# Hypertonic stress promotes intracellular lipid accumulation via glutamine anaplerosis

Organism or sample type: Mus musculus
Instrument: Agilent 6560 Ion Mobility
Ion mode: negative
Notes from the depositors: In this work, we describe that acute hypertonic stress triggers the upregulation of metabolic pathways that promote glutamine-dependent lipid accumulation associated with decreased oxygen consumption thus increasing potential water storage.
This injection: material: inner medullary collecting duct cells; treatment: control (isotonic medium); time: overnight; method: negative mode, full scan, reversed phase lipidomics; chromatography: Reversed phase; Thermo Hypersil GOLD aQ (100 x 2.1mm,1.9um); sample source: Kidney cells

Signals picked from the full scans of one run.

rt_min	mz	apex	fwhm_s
1.10	251.0782	5.2e4	7
1.10	282.0841	4.8e4	7
1.11	241.0827	2.0e5	7
1.11	266.0888	6.3e4	7
1.11	243.0621	5.7e4	7
1.11	150.0420	3.7e4	7
1.11	181.9912	3.4e4	8
1.13	267.0762	5.3e4	7
1.13	135.0308	3.5e4	9
1.13	180.0663	2.5e4	8
1.15	164.0712	5.3e4	7
1.16	203.0826	3.1e4	8
1.28	242.1759	1.4e5	7
1.31	353.2329	2.8e4	10
1.40	374.2445	2.4e4	8
1.41	333.2068	3.4e4	9
1.41	315.1962	2.6e4	8
1.49	293.1754	9.3e4	9
1.49	329.0461	5.3e4	6
1.51	236.1051	5.7e4	9
1.51	221.1543	2.8e4	9
3.35	265.1475	2.5e4	17
3.40	297.1525	4.1e4	20
3.68	522.3275	4.2e4	12
3.78	311.1683	2.1e5	14
3.78	504.3170	2.6e4	13
3.82	498.2621	5.2e4	16
3.82	319.2274	4.8e4	18
3.83	772.5028	4.8e4	10
3.88	780.5617	3.0e4	12
3.90	112.9853	2.3e5	21
3.92	574.3201	6.3e4	18
3.93	506.3361	2.5e7	17
3.93	460.3280	2.0e6	14
3.93	921.6621	3.3e5	11
3.93	523.3232	1.8e5	14
3.93	496.3041	8.4e4	16
3.93	967.6667	6.9e4	11
3.95	619.2881	3.0e4	18
4.00	512.2988	7.0e4	11
4.07	999.6479	3.0e4	15
4.10	474.2621	3.5e4	17
4.13	786.5181	2.7e4	12
4.15	588.3300	1.0e5	19
4.15	612.3296	5.3e4	15
4.18	325.1841	2.4e5	15
4.20	293.1787	3.8e4	10
4.23	538.3145	3.0e5	18
4.23	478.2932	5.1e4	17
4.25	524.2778	3.6e5	17
4.25	135.0309	3.5e4	22
4.27	450.2621	1.5e5	23
4.27	595.2884	2.5e4	20
4.30	614.3454	3.5e4	20
4.40	500.2783	7.6e5	18
4.40	520.3486	2.9e4	12
4.41	526.2952	1.9e5	20
4.45	564.3303	6.6e4	21
4.58	621.3043	5.9e4	12
4.58	476.2779	5.1e4	27
4.65	339.1998	1.6e5	15
4.70	483.2726	3.0e4	10
4.71	597.3040	4.7e4	12
4.80	417.2103	2.4e4	19
4.81	590.3458	6.2e4	12
4.86	522.2834	4.1e4	24
4.90	509.2883	9.1e4	11
4.91	616.3611	2.8e4	10
4.93	534.3644	1.6e5	11
4.96	502.2936	1.8e5	21
4.98	1061.6770	2.8e4	9
5.00	540.3308	2.1e6	9
5.00	480.3092	2.8e5	10
5.01	1035.6617	5.8e4	7
5.06	528.3092	1.5e5	21
5.06	473.2824	1.5e5	9
5.11	489.2771	8.3e4	9
5.11	594.3410	3.6e4	11
5.11	1068.7208	2.6e4	8
5.14	452.2782	3.5e5	10
5.14	1006.6848	3.9e4	16
5.14	980.6690	2.7e4	9
5.16	573.3903	3.4e6	9
5.16	513.3689	3.1e5	10
5.16	572.3835	2.0e5	10
5.16	1101.7803	1.0e5	7
5.18	1094.7366	7.9e4	9
5.19	566.3465	1.3e6	11
5.31	485.3381	8.1e5	9
5.33	484.3313	4.9e4	10
5.34	478.2943	9.6e5	10
5.39	578.3540	5.7e4	10
5.39	301.2170	5.6e4	9
5.44	417.2854	3.0e4	9
5.46	524.3354	1.8e5	9
5.46	473.2820	6.8e4	11
5.46	592.3612	4.8e4	21
5.48	464.3142	3.1e4	9
5.56	526.3516	1.2e6	10
5.56	466.3299	1.4e5	10
5.59	504.3089	8.4e4	24
5.61	409.2721	4.1e4	10
5.61	554.3437	2.3e4	10
5.64	443.3009	3.3e4	10
5.66	436.2834	5.9e5	10
5.66	599.3197	1.8e5	10
5.66	550.3506	4.8e4	11
5.71	438.2985	3.0e5	10
5.74	552.3668	3.9e5	11
5.76	492.3449	3.7e4	12
5.82	462.2986	1.9e5	10
5.82	489.2769	7.7e4	10
5.86	277.2171	7.0e4	8
5.86	524.2994	3.8e4	17
5.91	464.3141	1.7e5	10
5.92	327.2329	4.3e5	8
5.92	530.3245	9.1e4	10
5.92	283.2429	9.1e4	8
5.96	569.3647	3.5e4	9
6.11	253.2171	1.1e5	9
6.11	523.3487	4.5e4	9
6.16	480.3093	2.0e5	10
6.21	259.2429	2.8e4	8
6.22	303.2331	9.8e5	8
6.22	473.2818	3.7e4	35
6.24	826.5954	3.9e4	8
6.26	568.3623	1.3e6	9
6.26	508.3403	1.2e5	10
6.39	329.2484	1.8e5	8
6.42	480.3097	1.8e6	10
6.42	594.3770	1.4e5	11
6.42	961.6249	5.1e4	8
6.42	548.2965	2.4e4	11
6.49	279.2327	9.9e4	16
6.57	506.3257	1.0e5	31
6.59	463.2882	3.2e4	9
6.72	532.3403	6.1e4	12
6.79	329.2481	4.8e4	8
6.80	552.3663	3.8e4	9
6.82	279.2326	1.3e5	8
6.92	554.3823	2.9e5	10
6.92	305.2483	9.3e4	11
6.92	494.3610	2.6e4	10
7.02	464.3141	1.5e5	10
7.10	466.3297	1.7e5	10
7.22	305.2485	4.0e5	8
7.25	639.5736	3.4e4	8
7.30	331.2638	9.2e4	8
7.32	255.2327	2.1e5	10
7.52	185.0277	2.9e4	9
7.52	165.0189	2.6e4	9
7.53	281.2487	6.3e5	11
7.53	473.2818	6.5e4	26
7.53	325.1843	4.8e4	9
7.53	311.1684	4.2e4	9
7.53	655.4211	3.6e4	7
7.58	423.3836	2.3e4	11
7.67	596.3926	3.8e4	10
7.70	465.3042	3.4e5	9
7.82	534.3559	1.1e5	10
7.83	307.2640	1.0e5	9
7.88	465.4307	3.2e4	16
7.90	622.4078	2.7e4	16
8.08	269.2484	2.4e5	9
8.33	333.2794	3.0e4	8
8.38	492.3454	3.8e4	9
8.81	473.2818	4.1e4	14
8.83	283.2643	3.2e5	8
8.96	309.2797	9.6e4	9
9.24	650.4394	2.3e4	12
9.28	335.2952	2.4e4	8
9.56	297.2800	6.4e5	9
9.56	473.2817	5.5e4	12
9.56	165.0190	3.1e4	7
9.56	325.1844	2.9e4	8
9.56	311.1688	2.4e4	9
9.56	185.0278	2.3e4	7
9.57	248.9725	1.7e5	313
9.57	655.4208	8.4e4	6
9.81	836.5638	2.3e4	10
9.94	507.4777	4.0e4	13
10.12	862.5802	2.3e4	24
10.17	717.4709	2.7e4	20
10.44	337.3109	2.3e4	12
10.47	776.4983	4.4e4	8
10.52	855.5017	2.4e4	22
10.59	691.4545	3.9e4	8
10.59	652.4553	3.3e4	9
10.67	793.5018	3.4e4	19
10.70	717.4708	3.4e5	8
10.70	767.4862	5.2e4	9
10.70	564.4028	2.6e4	8
10.78	819.5173	1.6e5	16
10.87	526.4474	2.0e5	8
10.87	480.4420	3.1e4	8
10.88	822.5282	9.1e4	9
10.92	743.4862	2.0e5	9
11.12	512.3954	2.9e4	6
11.13	537.4880	4.7e4	12
11.13	595.5276	3.4e4	12
11.15	1175.7748	1.5e5	6
11.15	848.5443	1.3e5	18
11.15	760.4955	7.1e4	10
11.15	845.5328	6.4e4	9
11.15	635.5610	6.2e4	9
11.15	819.5150	4.3e4	9
11.15	607.5632	4.0e4	10
11.15	738.5073	2.8e4	7
11.15	1238.7702	2.7e4	7
11.15	693.5966	2.7e4	11
11.15	139.0068	2.4e4	11
11.15	651.5550	2.4e4	10
11.17	745.5025	2.7e6	8
11.17	769.5021	3.1e5	7
11.17	821.5330	2.3e5	8
11.17	719.4863	2.2e5	8
11.17	881.5176	1.3e5	6
11.17	311.1688	4.1e4	10
11.17	421.1886	2.4e4	10
11.17	155.0711	2.3e4	9
11.18	795.5176	2.7e5	9
11.18	722.4973	2.1e5	8
11.18	531.3499	1.6e5	7
11.18	505.3508	1.4e5	9
11.18	797.5309	1.3e5	8
11.18	113.0606	6.2e4	9
11.18	173.0453	6.2e4	12
11.18	325.1844	4.6e4	10
11.18	710.4763	4.3e4	7
11.18	530.3528	3.9e4	7
11.18	776.5437	3.7e4	6
11.18	783.5220	3.7e4	8
11.18	185.0282	3.5e4	9
11.18	847.5442	3.2e4	8
11.18	782.5319	2.9e4	8
11.18	245.1025	2.6e4	9
11.18	679.5852	2.5e4	10
11.18	721.6239	2.3e4	10
11.18	784.5360	2.3e4	8
11.20	771.5179	7.0e5	7
11.20	473.2818	7.0e4	15
11.20	874.5597	4.2e4	8
11.20	504.3540	3.6e4	8
11.20	479.3515	3.2e4	10
11.20	785.5362	2.5e4	9
11.20	144.9917	2.4e4	44
11.20	231.0870	2.2e4	12
11.22	112.9853	2.2e5	17
11.22	798.5299	2.1e5	9
11.22	831.5018	1.4e5	7
11.22	907.5331	9.9e4	9
11.22	731.4860	7.9e4	6
11.22	551.5028	3.8e4	12
11.25	719.5329	1.6e5	10
11.33	1354.7821	5.0e4	8
11.37	745.5495	6.5e5	10
11.43	736.4914	1.6e5	8
11.45	748.5133	8.8e5	11
11.45	778.5131	9.1e4	7
11.47	688.4872	2.5e4	9
11.48	857.5178	4.5e5	9
11.48	807.5017	9.1e4	17
11.48	821.5326	4.2e4	19
11.48	742.5461	3.6e4	8
11.50	718.4803	3.7e4	8
11.51	824.5439	2.3e5	21
11.53	774.5290	1.4e6	20
11.53	842.5183	2.6e4	27
11.55	660.4597	2.4e4	19
11.56	549.5246	1.0e5	29
11.58	883.5338	8.7e5	10
11.60	833.5177	2.6e5	21
11.60	744.4964	3.1e4	9
11.60	808.5463	2.7e4	8
11.63	686.4759	1.5e5	10
11.63	797.5328	9.1e4	23
11.63	365.3420	3.1e4	8
11.65	769.5020	2.7e4	8
11.66	719.4870	1.6e5	8
11.68	760.4947	8.4e4	8
11.70	762.5088	8.1e4	10
11.71	754.5019	5.8e4	8
11.71	795.5176	2.8e4	11
11.71	1475.0323	2.4e4	9
11.73	745.5027	2.4e6	9
11.73	813.4898	3.9e4	10
11.73	786.5132	3.0e4	11
11.73	1492.0112	2.5e4	7
11.73	847.5475	2.4e4	15
11.76	780.5180	3.3e4	13
11.78	736.5100	6.2e4	7
11.78	823.5482	3.4e4	19
11.80	812.5432	2.8e4	10
11.85	871.5344	3.9e4	15
11.86	733.5494	2.4e5	9
11.88	694.4810	9.5e4	8
11.90	771.5181	8.5e5	9
11.90	579.5349	5.4e4	26
11.91	747.5151	3.5e5	26
11.91	732.4836	7.0e4	25
11.96	828.5624	1.4e6	8
11.96	850.5601	1.0e6	8
11.96	708.5177	4.5e4	11
11.96	896.5537	2.7e4	11
11.98	784.5471	4.3e4	10
12.00	1109.6929	5.6e4	8
12.00	1063.6879	3.1e4	8
12.03	876.5753	4.4e5	10
12.03	833.5176	2.2e5	8
12.03	736.4921	1.6e5	7
12.03	758.5002	5.3e4	31
12.05	762.5128	4.6e5	8
12.05	843.5379	1.2e5	8
12.05	554.4785	1.2e5	7
12.05	696.4961	2.3e4	9
12.06	773.5336	1.1e6	18
12.08	847.5344	2.3e4	14
12.10	800.5449	4.5e5	40
12.10	869.5539	3.6e5	9
12.10	788.5309	2.9e5	12
12.11	580.4946	2.5e5	8
12.13	808.5386	9.7e4	12
12.13	909.5485	8.4e4	9
12.13	1515.0835	4.7e4	7
12.15	740.5463	6.3e6	8
12.15	720.4969	5.3e5	9
12.15	739.5389	3.5e5	8
12.15	1482.0965	1.5e5	6
12.15	1462.0486	3.0e4	6
12.15	767.5007	2.4e4	8
12.18	712.4913	8.8e4	9
12.20	746.5119	2.2e5	9
12.20	661.5195	5.2e4	7
12.21	759.5166	1.1e5	9
12.21	473.3994	4.2e4	7
12.21	793.5278	2.8e4	30
12.23	734.5333	1.3e5	19
12.24	859.5340	1.3e6	8
12.24	810.5640	1.4e5	8
12.24	760.5456	1.3e5	11
12.24	927.5209	2.9e4	7
12.26	836.5790	6.3e4	9
12.28	722.5082	8.1e4	17
12.28	819.5365	3.8e4	20
12.29	826.5602	2.1e6	7
12.29	818.5175	4.1e4	7
12.29	894.5464	3.6e4	7
12.31	750.5291	2.6e6	7
12.31	852.5756	8.1e5	10
12.31	1532.0897	5.2e4	6
12.31	1456.0614	3.2e4	6
12.31	1591.0817	2.5e4	8
12.33	1482.0784	1.2e5	5
12.33	1558.1037	8.9e4	6
12.34	878.5900	1.1e5	10
12.34	844.5318	8.2e4	8
12.34	663.5350	5.3e4	7
12.34	1584.1182	4.8e4	7
12.36	776.5446	7.2e6	10
12.36	1508.0897	1.9e5	7
12.36	1453.1036	5.0e4	8
12.36	1470.0535	4.3e4	7
12.36	708.4969	2.8e4	8
12.36	1529.1228	2.6e4	7
12.38	738.5077	7.3e5	8
12.38	799.5487	2.9e5	22
12.38	1441.0721	3.5e4	6
12.38	1555.1379	2.4e4	7
12.39	1479.1089	2.8e5	8
12.39	809.5179	2.8e4	9
12.41	747.5656	6.4e6	9
12.41	1450.1282	1.5e5	6
12.41	687.5438	9.9e4	9
12.41	815.5529	6.7e4	11
12.41	1496.0627	3.0e4	18
12.43	911.5641	1.5e5	9
12.43	1505.1206	1.4e5	8
12.43	834.5628	1.2e5	9
12.43	1588.1136	8.6e4	7
12.43	1617.0927	5.8e4	12
12.43	825.5652	5.5e4	14
12.43	787.5515	4.2e4	15
12.43	1467.0872	3.0e4	9
12.43	1391.0574	2.5e4	7
12.44	885.5494	4.8e6	8
12.44	764.5234	6.1e5	10
12.44	688.4919	4.7e5	18
12.44	1485.1976	7.0e4	7
12.44	722.6168	2.4e4	9
12.44	953.5354	2.3e4	9
12.46	782.6377	1.7e6	9
12.46	781.6308	7.0e4	9
12.46	1643.1080	5.1e4	8
12.46	1540.1939	4.9e4	9
12.46	1623.1844	2.7e4	7
12.48	835.5349	8.1e5	8
12.48	1449.0767	5.6e4	7
12.48	1514.1799	5.2e4	11
12.49	744.5622	1.7e5	8
12.49	860.5748	4.8e4	11
